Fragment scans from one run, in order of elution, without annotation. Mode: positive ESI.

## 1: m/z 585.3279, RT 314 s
216.102 <1.00>
329.186 <0.54>
357.180 <0.19>
217.106 <0.12>
330.187 <0.11>
116.069 <0.08>
229.155 <0.08>
159.119 <0.08>
284.160 <0.07>
156.080 <0.07>
187.102 <0.05>
120.080 <0.05>
265.151 <0.05>
358.173 <0.05>
159.091 <0.04>
127.080 <0.04>
272.155 <0.04>
95.049 <0.04>
331.195 <0.04>
121.087 <0.04>
297.214 <0.04>
542.323 <0.04>
303.177 <0.03>
345.083 <0.03>
565.285 <0.03>
121.106 <0.03>
307.101 <0.03>
87.099 <0.03>
191.103 <0.03>
228.094 <0.03>
301.149 <0.03>
209.133 <0.03>
213.037 <0.03>
287.126 <0.03>
327.179 <0.03>
239.176 <0.03>

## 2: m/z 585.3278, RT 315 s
216.101 <1.00>
329.184 <0.99>
357.179 <0.24>
217.109 <0.19>
284.168 <0.14>
358.188 <0.14>
330.189 <0.13>
167.091 <0.13>
229.151 <0.12>
120.080 <0.11>
116.074 <0.11>
218.150 <0.09>
189.111 <0.08>
485.256 <0.08>
220.097 <0.08>
177.053 <0.08>
216.063 <0.07>
146.114 <0.07>
231.159 <0.07>
327.118 <0.07>
278.153 <0.07>
286.147 <0.07>
293.155 <0.07>
172.136 <0.07>
193.090 <0.07>
313.134 <0.07>
437.110 <0.07>
137.093 <0.07>
254.203 <0.07>
121.105 <0.06>
136.020 <0.06>
177.125 <0.06>
450.044 <0.06>
191.104 <0.06>
411.332 <0.06>
437.250 <0.06>

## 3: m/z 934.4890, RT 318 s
263.141 <1.00>
379.298 <0.77>
416.217 <0.57>
361.283 <0.45>
269.151 <0.40>
557.295 <0.37>
819.415 <0.29>
529.315 <0.26>
531.275 <0.25>
380.299 <0.21>
673.363 <0.18>
264.144 <0.17>
820.445 <0.15>
120.082 <0.14>
672.338 <0.14>
177.054 <0.14>
704.362 <0.14>
532.282 <0.13>
362.288 <0.12>
145.047 <0.12>
705.361 <0.11>
116.077 <0.11>
934.495 <0.10>
676.364 <0.09>
358.242 <0.08>
384.325 <0.08>
485.280 <0.08>
217.119 <0.08>
410.219 <0.08>
821.458 <0.08>
496.275 <0.08>
628.352 <0.08>
187.144 <0.07>
207.064 <0.07>
363.297 <0.07>
417.215 <0.07>

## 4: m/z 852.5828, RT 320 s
379.293 <1.00>
361.284 <0.71>
380.299 <0.34>
362.286 <0.17>
365.315 <0.09>
344.262 <0.06>
229.156 <0.05>
359.232 <0.02>
177.057 <0.02>
380.241 <0.02>
246.147 <0.02>
273.178 <0.02>
383.318 <0.01>
116.071 <0.01>
345.249 <0.01>
163.073 <0.01>
86.093 <0.01>
290.222 <0.01>
381.295 <0.01>
366.310 <0.01>
151.074 <0.01>
474.289 <0.01>
379.191 <0.01>
207.063 <0.01>

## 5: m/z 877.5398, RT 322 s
379.298 <1.00>
361.287 <0.37>
380.299 <0.24>
177.055 <0.12>
362.291 <0.06>
365.314 <0.05>
381.297 <0.04>
379.221 <0.03>
263.141 <0.03>
147.046 <0.03>
207.070 <0.03>
290.219 <0.03>
291.206 <0.03>
408.251 <0.02>
383.339 <0.02>
229.155 <0.02>
558.163 <0.02>
361.198 <0.02>
191.098 <0.02>
145.025 <0.02>
146.056 <0.02>
234.033 <0.02>
361.418 <0.02>
291.132 <0.02>
173.051 <0.02>
344.255 <0.02>
335.251 <0.02>
175.066 <0.02>
496.271 <0.02>
247.201 <0.02>
354.180 <0.02>
141.073 <0.01>
463.177 <0.01>
394.220 <0.01>
208.054 <0.01>
246.155 <0.01>

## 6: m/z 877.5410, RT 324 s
379.296 <1.00>
361.282 <0.29>
380.296 <0.23>
362.276 <0.06>
135.081 <0.06>
362.298 <0.06>
226.118 <0.05>
535.273 <0.05>
383.254 <0.05>
177.051 <0.05>
359.269 <0.05>
186.093 <0.05>
344.251 <0.05>
171.078 <0.04>
178.065 <0.04>
381.295 <0.04>
336.112 <0.04>
309.221 <0.04>
383.321 <0.04>
415.211 <0.04>
185.131 <0.04>
431.075 <0.04>
365.325 <0.04>
481.143 <0.04>
273.194 <0.04>
529.180 <0.04>
403.339 <0.04>
178.092 <0.04>
209.088 <0.03>
233.163 <0.03>
499.200 <0.03>
261.055 <0.03>
131.084 <0.03>
263.144 <0.03>
372.224 <0.03>
105.070 <0.03>

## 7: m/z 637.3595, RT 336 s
151.077 <1.00>
191.107 <0.54>
459.345 <0.25>
217.085 <0.23>
635.404 <0.22>
205.123 <0.20>
175.069 <0.18>
141.017 <0.17>
327.105 <0.17>
165.094 <0.15>
177.085 <0.14>
95.084 <0.14>
231.140 <0.12>
107.083 <0.12>
149.137 <0.12>
139.110 <0.11>
147.114 <0.11>
203.105 <0.11>
120.082 <0.11>
634.362 <0.11>
109.102 <0.11>
217.120 <0.11>
425.340 <0.11>
200.150 <0.10>
291.088 <0.10>
145.098 <0.10>
187.119 <0.09>
167.113 <0.09>
460.352 <0.09>
247.098 <0.09>
423.332 <0.09>
189.164 <0.08>
125.099 <0.08>
312.238 <0.08>
425.282 <0.08>
265.184 <0.08>

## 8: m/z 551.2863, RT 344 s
151.075 <1.00>
191.107 <0.38>
217.084 <0.25>
175.075 <0.23>
247.096 <0.16>
177.090 <0.13>
291.083 <0.12>
273.073 <0.09>
152.078 <0.08>
218.092 <0.07>
192.108 <0.07>
205.122 <0.06>
193.157 <0.06>
357.244 <0.04>
216.075 <0.04>
309.099 <0.04>
206.124 <0.04>
176.077 <0.04>
255.108 <0.04>
440.266 <0.04>
189.089 <0.03>
123.079 <0.03>
141.019 <0.03>
292.097 <0.03>
184.071 <0.03>
259.170 <0.03>
109.105 <0.03>
248.103 <0.03>
237.185 <0.02>
243.134 <0.02>
95.087 <0.02>
165.094 <0.02>
175.145 <0.02>
215.067 <0.02>
207.175 <0.02>
147.117 <0.02>

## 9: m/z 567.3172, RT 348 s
226.087 <1.00>
198.091 <0.50>
227.090 <0.17>
151.076 <0.13>
311.178 <0.09>
199.095 <0.09>
191.107 <0.09>
170.098 <0.06>
116.073 <0.05>
229.153 <0.05>
339.166 <0.05>
283.181 <0.03>
199.071 <0.03>
86.097 <0.03>
121.062 <0.03>
175.075 <0.03>
177.046 <0.03>
357.233 <0.03>
189.126 <0.02>
120.076 <0.02>
152.074 <0.02>
340.182 <0.02>
408.258 <0.02>
279.199 <0.02>
147.117 <0.02>
227.052 <0.02>
312.180 <0.02>
565.386 <0.02>
109.103 <0.02>
145.023 <0.02>
167.073 <0.02>
179.185 <0.02>
306.132 <0.02>
209.119 <0.02>
211.177 <0.02>
180.093 <0.02>

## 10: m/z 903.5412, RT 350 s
589.302 <1.00>
590.306 <0.46>
183.149 <0.16>
417.346 <0.14>
177.056 <0.12>
279.234 <0.11>
591.315 <0.09>
399.328 <0.06>
147.112 <0.06>
209.080 <0.06>
217.136 <0.05>
381.313 <0.05>
589.209 <0.05>
425.277 <0.04>
246.176 <0.04>
280.241 <0.03>
229.154 <0.03>
337.165 <0.03>
339.170 <0.03>
359.261 <0.03>
229.133 <0.03>
453.257 <0.03>
84.029 <0.03>
116.072 <0.03>
218.143 <0.03>
527.214 <0.03>
447.275 <0.02>
478.318 <0.02>
294.137 <0.02>
659.411 <0.02>
147.041 <0.02>
389.180 <0.02>
126.010 <0.02>
402.162 <0.02>
314.175 <0.02>
452.258 <0.02>

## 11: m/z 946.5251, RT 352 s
462.239 <1.00>
263.140 <0.97>
577.304 <0.78>
569.330 <0.78>
315.170 <0.74>
412.218 <0.63>
229.154 <0.59>
541.337 <0.58>
716.405 <0.50>
428.254 <0.49>
525.302 <0.44>
570.335 <0.43>
456.251 <0.36>
831.470 <0.34>
384.232 <0.34>
287.178 <0.33>
497.315 <0.29>
463.246 <0.26>
116.069 <0.24>
429.255 <0.24>
438.244 <0.24>
603.320 <0.22>
264.143 <0.22>
526.312 <0.19>
578.300 <0.19>
832.471 <0.19>
551.325 <0.18>
316.173 <0.17>
717.407 <0.16>
718.386 <0.15>
542.349 <0.15>
413.220 <0.15>
439.252 <0.14>
559.287 <0.13>
640.370 <0.13>
227.173 <0.13>

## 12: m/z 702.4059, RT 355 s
333.182 <1.00>
334.185 <0.19>
287.176 <0.12>
474.259 <0.09>
446.268 <0.08>
116.071 <0.05>
229.156 <0.04>
402.237 <0.03>
288.176 <0.03>
475.261 <0.03>
587.343 <0.03>
315.177 <0.03>
430.233 <0.03>
271.139 <0.02>
335.188 <0.02>
199.180 <0.02>
361.173 <0.02>
289.150 <0.02>
447.272 <0.02>
214.143 <0.02>
86.095 <0.01>
158.116 <0.01>
214.105 <0.01>
95.087 <0.01>
169.134 <0.01>
186.149 <0.01>
187.148 <0.01>
243.149 <0.01>
699.409 <0.01>
259.202 <0.01>
538.303 <0.01>
191.107 <0.01>
196.129 <0.01>
177.057 <0.01>
343.163 <0.01>
321.117 <0.01>

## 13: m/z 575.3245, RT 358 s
271.178 <1.00>
299.172 <0.31>
319.182 <0.19>
272.181 <0.17>
399.247 <0.16>
172.113 <0.14>
206.098 <0.13>
158.094 <0.12>
116.072 <0.09>
124.116 <0.08>
300.179 <0.06>
320.186 <0.06>
86.095 <0.05>
159.096 <0.05>
147.116 <0.04>
133.092 <0.04>
173.128 <0.04>
132.080 <0.04>
400.250 <0.04>
151.074 <0.04>
229.146 <0.04>
413.257 <0.04>
348.182 <0.04>
255.208 <0.04>
230.156 <0.04>
109.099 <0.03>
199.022 <0.03>
175.072 <0.03>
210.139 <0.03>
135.119 <0.03>
347.178 <0.03>
217.093 <0.03>
176.153 <0.03>
208.081 <0.03>
121.098 <0.03>
325.220 <0.03>

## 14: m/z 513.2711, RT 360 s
123.044 <1.00>
305.212 <0.48>
306.210 <0.30>
277.212 <0.28>
147.044 <0.24>
151.077 <0.18>
189.050 <0.14>
137.060 <0.13>
215.179 <0.12>
163.076 <0.12>
111.045 <0.11>
192.184 <0.10>
245.050 <0.10>
342.223 <0.09>
161.061 <0.09>
265.083 <0.09>
319.267 <0.09>
217.051 <0.09>
166.141 <0.08>
287.249 <0.08>
342.191 <0.07>
385.275 <0.07>
216.146 <0.07>
95.010 <0.07>
139.035 <0.07>
226.146 <0.07>
306.295 <0.07>
382.217 <0.07>
114.026 <0.07>
135.004 <0.07>
353.210 <0.07>
402.237 <0.07>
138.068 <0.07>
187.142 <0.07>
192.105 <0.07>
181.070 <0.06>

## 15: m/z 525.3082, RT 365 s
184.077 <1.00>
269.163 <0.39>
185.078 <0.17>
297.162 <0.15>
270.171 <0.06>
116.067 <0.06>
291.156 <0.04>
229.159 <0.03>
205.124 <0.03>
86.095 <0.03>
150.132 <0.03>
149.059 <0.03>
164.141 <0.02>
271.170 <0.02>
434.336 <0.02>
186.080 <0.02>
189.161 <0.02>
199.151 <0.02>
270.133 <0.02>
200.169 <0.02>
298.172 <0.02>
313.270 <0.02>
523.426 <0.02>
135.078 <0.02>
183.117 <0.02>
367.305 <0.02>
398.048 <0.02>
133.066 <0.02>
135.044 <0.02>
218.145 <0.02>
319.159 <0.02>
185.120 <0.02>
217.067 <0.02>
217.122 <0.02>
270.113 <0.02>
506.332 <0.02>

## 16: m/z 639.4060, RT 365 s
165.090 <1.00>
151.075 <0.29>
427.361 <0.15>
167.071 <0.14>
445.367 <0.13>
467.312 <0.13>
191.109 <0.11>
109.098 <0.10>
465.293 <0.08>
165.068 <0.08>
166.091 <0.08>
205.121 <0.08>
95.088 <0.07>
135.116 <0.06>
446.370 <0.06>
141.020 <0.06>
199.019 <0.06>
465.256 <0.06>
637.414 <0.05>
460.352 <0.05>
175.075 <0.05>
443.345 <0.05>
409.352 <0.05>
159.114 <0.05>
263.133 <0.05>
207.210 <0.05>
428.360 <0.05>
166.051 <0.04>
211.150 <0.04>
149.131 <0.04>
209.068 <0.04>
177.095 <0.04>
189.159 <0.04>
464.300 <0.04>
231.174 <0.04>
295.243 <0.04>

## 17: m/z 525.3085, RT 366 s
184.075 <1.00>
269.165 <0.27>
185.079 <0.15>
297.159 <0.11>
270.172 <0.06>
126.024 <0.05>
147.118 <0.04>
203.139 <0.04>
327.174 <0.03>
111.075 <0.03>
173.130 <0.03>
119.084 <0.03>
291.162 <0.03>
132.086 <0.03>
177.049 <0.03>
310.270 <0.03>
199.150 <0.02>
235.101 <0.02>
292.230 <0.02>
523.383 <0.02>
394.294 <0.02>
180.085 <0.02>
461.336 <0.02>
136.068 <0.02>
81.069 <0.02>
175.102 <0.02>
240.142 <0.02>
121.065 <0.02>
123.041 <0.02>
334.284 <0.02>
424.351 <0.02>
185.167 <0.02>
402.180 <0.02>
104.110 <0.02>
171.113 <0.02>
253.185 <0.02>

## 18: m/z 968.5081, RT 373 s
968.514 <1.00>
924.490 <0.05>
925.498 <0.04>
549.271 <0.02>
708.380 <0.02>
314.279 <0.02>
133.061 <0.02>
871.434 <0.02>
265.015 <0.02>
202.083 <0.01>
965.470 <0.01>
103.127 <0.01>
375.204 <0.01>
871.498 <0.01>
617.250 <0.01>
701.398 <0.01>
412.284 <0.01>
135.112 <0.01>
258.169 <0.01>
303.194 <0.01>
136.085 <0.01>
208.056 <0.01>
223.169 <0.01>
296.239 <0.01>
297.240 <0.01>
148.058 <0.01>
307.270 <0.01>
569.324 <0.01>
482.209 <0.01>
516.330 <0.01>
853.436 <0.01>
321.240 <0.01>
391.021 <0.01>
457.155 <0.01>
905.469 <0.01>
951.488 <0.01>

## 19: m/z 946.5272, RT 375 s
263.138 <1.00>
462.241 <1.00>
577.306 <0.91>
569.336 <0.85>
716.404 <0.80>
525.310 <0.64>
831.471 <0.63>
412.223 <0.62>
229.155 <0.54>
315.169 <0.51>
541.342 <0.49>
717.409 <0.44>
428.257 <0.43>
832.475 <0.40>
570.339 <0.33>
603.323 <0.32>
463.241 <0.28>
116.071 <0.25>
578.302 <0.24>
718.409 <0.24>
640.366 <0.24>
456.250 <0.22>
287.176 <0.22>
542.341 <0.19>
438.239 <0.19>
413.232 <0.18>
551.322 <0.18>
946.537 <0.18>
684.396 <0.17>
497.313 <0.17>
384.226 <0.16>
575.324 <0.15>
230.160 <0.15>
604.316 <0.14>
526.316 <0.14>
316.175 <0.14>

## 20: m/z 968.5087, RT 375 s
968.512 <1.00>
595.279 <0.05>
924.482 <0.05>
205.108 <0.04>
912.018 <0.04>
229.151 <0.04>
268.225 <0.04>
243.197 <0.04>
133.064 <0.04>
495.326 <0.04>
571.331 <0.03>
334.120 <0.03>
211.135 <0.03>
262.116 <0.03>
485.227 <0.03>
109.091 <0.03>
601.316 <0.03>
184.062 <0.03>
225.164 <0.03>
550.288 <0.03>
349.163 <0.03>
387.142 <0.03>
657.230 <0.03>
331.888 <0.03>
431.312 <0.03>
442.322 <0.03>
184.148 <0.03>
201.127 <0.03>
284.107 <0.03>
497.355 <0.03>
514.285 <0.03>
422.260 <0.03>
442.225 <0.03>
279.218 <0.03>
314.249 <0.03>
433.217 <0.03>

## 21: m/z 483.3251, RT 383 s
184.073 <1.00>
104.108 <0.28>
308.295 <0.16>
125.000 <0.10>
185.078 <0.06>
86.098 <0.06>
299.262 <0.04>
309.297 <0.03>
339.286 <0.02>
109.103 <0.02>
186.073 <0.02>
105.111 <0.02>
126.064 <0.01>
157.098 <0.01>
258.108 <0.01>
203.070 <0.01>
254.201 <0.01>
294.251 <0.01>
310.299 <0.01>
123.121 <0.01>
465.313 <0.01>
171.038 <0.01>
201.161 <0.01>
141.021 <0.01>
193.096 <0.01>
325.270 <0.01>
422.286 <0.01>
95.014 <0.01>
120.088 <0.01>
140.108 <0.01>
163.149 <0.01>
271.257 <0.01>
149.141 <0.01>
157.043 <0.01>
166.054 <0.01>
174.995 <0.01>

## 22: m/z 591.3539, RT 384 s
335.212 <1.00>
222.130 <0.96>
188.144 <0.48>
363.206 <0.35>
336.225 <0.31>
223.130 <0.22>
189.144 <0.20>
116.071 <0.18>
233.078 <0.13>
137.058 <0.13>
130.064 <0.10>
364.211 <0.09>
131.074 <0.08>
229.154 <0.08>
203.067 <0.08>
293.213 <0.08>
250.118 <0.07>
95.088 <0.06>
161.130 <0.06>
493.233 <0.06>
349.234 <0.06>
85.029 <0.06>
215.139 <0.06>
97.035 <0.05>
417.196 <0.05>
189.120 <0.05>
180.133 <0.05>
391.259 <0.05>
335.169 <0.05>
162.050 <0.05>
365.290 <0.05>
157.107 <0.05>
177.055 <0.05>
126.024 <0.04>
135.079 <0.04>
184.057 <0.04>

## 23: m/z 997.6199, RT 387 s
520.338 <1.00>
542.321 <0.48>
521.346 <0.44>
184.070 <0.17>
104.108 <0.14>
543.331 <0.08>
503.325 <0.08>
480.277 <0.07>
520.254 <0.07>
200.134 <0.06>
483.238 <0.05>
627.426 <0.05>
430.226 <0.05>
391.251 <0.04>
316.288 <0.04>
506.248 <0.04>
354.140 <0.04>

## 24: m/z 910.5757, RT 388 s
542.320 <1.00>
543.327 <0.21>
104.106 <0.16>
520.341 <0.15>
483.247 <0.12>
484.254 <0.07>
184.070 <0.05>
334.210 <0.05>
544.339 <0.03>
391.248 <0.03>
908.428 <0.03>
105.108 <0.03>
245.140 <0.03>
244.138 <0.03>
249.181 <0.03>
159.091 <0.03>
263.146 <0.03>
562.286 <0.03>
335.120 <0.03>
144.104 <0.03>
368.196 <0.03>
543.261 <0.03>
875.459 <0.03>
648.368 <0.02>
542.195 <0.02>
204.090 <0.02>
393.278 <0.02>
336.225 <0.02>
520.282 <0.02>
181.061 <0.02>

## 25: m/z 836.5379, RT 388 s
542.322 <1.00>
483.246 <0.54>
104.108 <0.45>
543.323 <0.36>
484.250 <0.15>
520.339 <0.14>
502.319 <0.06>
277.212 <0.05>
521.338 <0.05>
544.316 <0.05>
263.154 <0.04>
522.376 <0.04>
184.078 <0.04>
391.233 <0.04>
287.137 <0.04>
543.226 <0.04>
135.115 <0.04>
393.251 <0.03>
158.096 <0.03>
545.194 <0.03>
453.271 <0.03>
294.289 <0.03>
538.350 <0.03>
86.039 <0.03>
440.279 <0.03>
231.165 <0.03>
187.139 <0.03>
451.231 <0.03>
548.316 <0.03>
227.105 <0.03>

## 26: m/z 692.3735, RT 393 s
692.370 <1.00>
125.001 <0.12>
186.121 <0.06>
303.193 <0.06>
315.273 <0.06>
175.118 <0.06>
461.309 <0.06>
157.128 <0.06>
197.084 <0.06>
155.086 <0.06>
168.116 <0.06>
335.217 <0.06>
218.107 <0.05>
397.198 <0.05>
198.003 <0.05>
293.209 <0.05>
107.088 <0.05>
243.196 <0.05>
549.328 <0.05>
187.110 <0.05>
579.293 <0.05>
137.095 <0.05>
268.173 <0.05>
337.228 <0.05>
217.136 <0.05>
622.037 <0.05>
173.130 <0.05>
379.098 <0.05>
494.287 <0.05>
689.382 <0.05>

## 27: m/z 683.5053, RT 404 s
683.507 <1.00>
196.131 <0.05>
214.144 <0.04>
186.146 <0.04>
258.132 <0.03>
394.257 <0.03>
197.125 <0.02>
352.256 <0.02>
184.074 <0.02>
171.113 <0.02>
280.237 <0.02>
177.163 <0.02>
95.087 <0.02>
243.201 <0.02>
393.232 <0.02>
277.209 <0.01>
151.031 <0.01>
125.095 <0.01>
162.093 <0.01>
351.254 <0.01>
433.305 <0.01>
519.246 <0.01>
197.150 <0.01>
177.045 <0.01>
274.149 <0.01>
567.332 <0.01>
130.088 <0.01>
389.194 <0.01>
681.333 <0.01>
306.291 <0.01>
567.292 <0.01>
623.366 <0.01>
213.127 <0.01>
426.194 <0.01>
439.121 <0.01>
465.326 <0.01>

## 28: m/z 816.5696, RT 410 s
544.340 <1.00>
485.266 <0.54>
104.107 <0.39>
545.343 <0.38>
486.256 <0.13>
546.337 <0.10>
105.112 <0.08>
518.331 <0.05>
260.135 <0.03>
487.263 <0.03>
544.203 <0.03>
547.359 <0.03>
153.073 <0.03>
151.090 <0.03>
184.061 <0.03>
130.051 <0.03>
433.265 <0.03>
111.120 <0.03>
177.053 <0.03>
407.238 <0.03>
243.135 <0.03>
355.207 <0.03>
387.221 <0.03>
141.009 <0.03>
307.150 <0.03>
219.176 <0.03>
309.210 <0.03>
231.186 <0.02>
522.348 <0.02>
258.107 <0.02>
192.059 <0.02>
442.061 <0.02>

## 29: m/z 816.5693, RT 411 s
544.336 <1.00>
104.107 <0.48>
545.342 <0.34>
485.259 <0.29>
486.268 <0.27>
184.069 <0.14>
518.338 <0.09>
361.302 <0.08>
546.337 <0.08>
165.090 <0.07>
459.252 <0.06>
523.284 <0.06>
230.134 <0.06>
461.233 <0.06>
522.351 <0.05>

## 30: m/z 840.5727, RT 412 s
544.336 <1.00>
485.265 <0.30>
104.107 <0.30>
545.339 <0.23>
486.266 <0.08>
546.338 <0.04>
184.074 <0.03>
329.272 <0.02>
522.352 <0.02>
274.092 <0.02>
547.344 <0.02>
297.090 <0.02>
373.205 <0.02>
116.075 <0.02>
146.981 <0.02>
298.270 <0.02>
135.081 <0.02>
192.146 <0.02>
485.065 <0.02>
488.295 <0.02>
477.238 <0.02>
565.354 <0.02>
235.180 <0.01>
437.301 <0.01>
325.302 <0.01>
165.097 <0.01>
328.245 <0.01>

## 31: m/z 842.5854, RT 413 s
544.337 <1.00>
485.264 <0.37>
545.338 <0.30>
104.106 <0.28>
546.339 <0.07>
105.111 <0.06>
544.237 <0.04>
293.210 <0.04>
184.072 <0.04>
486.254 <0.04>
487.264 <0.03>
243.137 <0.03>
293.302 <0.03>
199.114 <0.03>
542.317 <0.03>
260.210 <0.03>
107.014 <0.03>
145.059 <0.03>
822.519 <0.03>
322.277 <0.03>
458.205 <0.03>
178.063 <0.02>
533.331 <0.02>
513.246 <0.02>
555.255 <0.02>
104.086 <0.02>
335.254 <0.02>
612.366 <0.02>
478.347 <0.02>
509.289 <0.02>

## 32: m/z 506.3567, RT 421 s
184.074 <1.00>
104.107 <0.36>
124.999 <0.29>
181.028 <0.23>
506.361 <0.19>
503.353 <0.13>
163.145 <0.09>
240.095 <0.08>
504.354 <0.07>
242.115 <0.06>
119.079 <0.06>
200.135 <0.06>
351.158 <0.05>
327.204 <0.05>
248.176 <0.05>
139.082 <0.05>
367.154 <0.05>
109.098 <0.05>
230.146 <0.05>

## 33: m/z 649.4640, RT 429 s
649.463 <1.00>
337.232 <0.12>
335.216 <0.10>
145.100 <0.07>
470.319 <0.07>
149.092 <0.06>
160.106 <0.06>
472.355 <0.05>
205.126 <0.05>
148.116 <0.05>
251.204 <0.05>
447.366 <0.05>
526.266 <0.05>
177.114 <0.04>
205.149 <0.04>
293.133 <0.04>
338.209 <0.04>
247.128 <0.04>
283.204 <0.04>
402.350 <0.04>
261.113 <0.04>
323.272 <0.04>
351.237 <0.04>
473.300 <0.04>
111.039 <0.04>
328.027 <0.04>
289.284 <0.04>
299.039 <0.04>
95.085 <0.04>
161.097 <0.04>
195.056 <0.04>
501.058 <0.04>
221.075 <0.04>
351.103 <0.04>
569.302 <0.04>
306.198 <0.04>

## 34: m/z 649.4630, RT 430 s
649.467 <1.00>
335.222 <0.16>
337.235 <0.16>
469.329 <0.08>
470.335 <0.06>
647.455 <0.06>
279.228 <0.05>
471.328 <0.05>
95.086 <0.05>
471.357 <0.05>
646.362 <0.04>
280.243 <0.04>
151.111 <0.04>
167.075 <0.04>
472.358 <0.04>
277.074 <0.03>
260.201 <0.03>
135.120 <0.03>
352.243 <0.03>
162.906 <0.03>
205.201 <0.03>
263.148 <0.03>
461.263 <0.03>
165.133 <0.03>
514.398 <0.03>
595.449 <0.03>
408.308 <0.03>
475.235 <0.03>
123.038 <0.03>
151.147 <0.03>
337.200 <0.03>
357.256 <0.03>
123.079 <0.03>
155.080 <0.03>
199.186 <0.03>
455.352 <0.03>

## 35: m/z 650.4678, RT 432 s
650.465 <1.00>
471.323 <0.51>
275.199 <0.37>
104.058 <0.31>
411.351 <0.31>
647.453 <0.25>
116.066 <0.23>
470.333 <0.22>
316.277 <0.22>
165.084 <0.22>
227.118 <0.21>
151.082 <0.21>
243.129 <0.21>
457.367 <0.21>
313.118 <0.20>
554.341 <0.20>
307.187 <0.20>
630.386 <0.19>
158.097 <0.19>
79.058 <0.18>
107.997 <0.18>
126.025 <0.18>
381.326 <0.18>
151.104 <0.17>
337.233 <0.17>
109.085 <0.17>
177.124 <0.17>
319.237 <0.17>
457.260 <0.17>
187.111 <0.17>
439.356 <0.17>
151.137 <0.16>
351.238 <0.16>
357.256 <0.16>
511.244 <0.16>
647.366 <0.16>

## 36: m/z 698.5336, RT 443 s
346.273 <1.00>
375.249 <0.19>
347.223 <0.19>
347.277 <0.18>
376.252 <0.07>
348.282 <0.03>
348.218 <0.03>
698.527 <0.03>
192.132 <0.03>
133.088 <0.03>
696.515 <0.03>
213.159 <0.03>
536.427 <0.03>
186.132 <0.02>
294.281 <0.02>
696.480 <0.02>
350.242 <0.02>
176.038 <0.02>
373.318 <0.02>
696.421 <0.02>
145.060 <0.02>
377.307 <0.02>
333.153 <0.02>
404.308 <0.02>
177.121 <0.02>
349.206 <0.02>
349.248 <0.02>

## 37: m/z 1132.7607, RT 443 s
524.372 <1.00>
525.374 <0.23>
524.309 <0.15>
526.368 <0.06>
546.351 <0.06>
547.363 <0.05>
282.158 <0.04>
245.091 <0.04>
104.100 <0.03>
259.075 <0.03>
417.181 <0.03>
683.612 <0.03>
522.300 <0.03>
603.383 <0.03>

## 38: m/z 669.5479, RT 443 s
346.272 <1.00>
319.222 <0.62>
347.225 <0.29>
375.253 <0.22>
347.278 <0.17>
93.073 <0.14>
349.229 <0.13>
253.194 <0.12>
320.229 <0.12>
252.191 <0.11>
279.230 <0.08>
103.051 <0.07>
315.191 <0.07>
666.441 <0.07>
293.209 <0.07>
163.116 <0.06>
184.073 <0.06>
296.255 <0.06>
493.331 <0.06>
277.225 <0.06>
92.069 <0.06>
381.301 <0.06>
622.039 <0.06>
484.307 <0.06>
273.146 <0.06>
315.141 <0.06>
317.202 <0.06>
555.363 <0.06>
370.272 <0.06>
409.312 <0.06>
179.064 <0.05>
172.117 <0.05>
316.116 <0.05>
667.502 <0.05>
318.212 <0.05>
219.164 <0.05>

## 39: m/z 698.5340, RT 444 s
346.270 <1.00>
375.251 <0.37>
347.219 <0.29>
348.216 <0.09>
347.266 <0.09>
306.275 <0.09>
695.496 <0.09>
349.237 <0.07>
376.258 <0.06>
554.422 <0.06>
204.096 <0.05>
375.205 <0.05>
193.085 <0.04>
205.122 <0.04>
178.090 <0.04>
696.504 <0.04>
86.098 <0.04>
293.241 <0.03>
189.126 <0.03>
307.277 <0.03>
610.248 <0.03>
245.232 <0.03>
320.287 <0.03>
379.262 <0.03>
511.296 <0.03>

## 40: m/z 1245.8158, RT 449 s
429.370 <1.00>
165.091 <0.98>
430.378 <0.28>
605.402 <0.19>
431.379 <0.08>
606.407 <0.08>
366.148 <0.06>
205.121 <0.05>
275.215 <0.04>
569.398 <0.04>
607.423 <0.04>
587.365 <0.04>
341.113 <0.04>
587.416 <0.04>
621.405 <0.04>
367.154 <0.04>
347.296 <0.04>
179.064 <0.04>
607.387 <0.03>
166.088 <0.03>
605.335 <0.03>
174.141 <0.03>
123.117 <0.03>
1243.096 <0.03>
165.058 <0.03>
431.249 <0.03>
430.438 <0.03>

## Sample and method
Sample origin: Mus musculus
Acquired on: maXis
Preparation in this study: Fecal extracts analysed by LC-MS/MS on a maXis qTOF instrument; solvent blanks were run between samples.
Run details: material: feces; treatment: antibiotics (ampicillin, vancomycin, neomycin, metronidazole) and bile acid gavage; method: maXis qTOF, LC-MS/MS; time: 48 hours
Title: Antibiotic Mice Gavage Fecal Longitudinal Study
